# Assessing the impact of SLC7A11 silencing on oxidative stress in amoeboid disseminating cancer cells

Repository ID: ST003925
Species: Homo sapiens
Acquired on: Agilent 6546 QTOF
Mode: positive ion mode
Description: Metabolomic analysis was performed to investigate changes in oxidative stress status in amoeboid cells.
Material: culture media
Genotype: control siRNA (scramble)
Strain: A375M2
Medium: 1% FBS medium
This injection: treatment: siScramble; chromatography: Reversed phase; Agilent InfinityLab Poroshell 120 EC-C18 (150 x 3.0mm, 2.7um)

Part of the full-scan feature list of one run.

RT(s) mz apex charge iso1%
139 278.905 6.8e3 - -
141 396.885 1.1e4 - -
141 246.933 1.0e4 - -
141 824.713 6.7e3 - -
142 434.843 1.9e4 - -
144 198.962 6.6e3 - -
145 218.938 1.6e4 - -
145 632.787 9.6e3 - -
146 456.825 8.9e3 - -
146 212.879 8.9e3 - -
147 440.859 5.8e3 - -
150 239.966 1.3e4 - -
150 200.928 7.9e3 - -
150 258.881 7.3e3 - -
151 414.840 9.5e3 - -
152 214.926 2.1e4 - -
152 206.928 6.0e3 - -
152 440.859 5.3e3 - -
154 242.916 8.8e3 - -
156 544.244 5.7e3 - -
157 407.186 2.5e4 1 18
157 776.242 1.4e4 1 29
157 291.639 1.1e4 2 29
157 398.594 7.1e3 - -
158 439.212 2.4e4 1 21
158 614.295 2.3e4 1 26
158 300.644 1.5e4 - -
158 158.080 9.2e3 - -
158 654.768 6.4e3 - -
158 764.779 6.3e3 - -
160 230.889 1.3e4 - -
160 626.769 1.0e4 - -
160 236.909 5.7e3 - -
160 307.652 5.4e3 - -
161 410.816 1.3e4 - -
161 450.809 1.2e4 - -
161 218.888 1.1e4 - -
161 642.736 8.1e3 - -
161 414.845 8.0e3 - -
161 197.923 6.9e3 - -
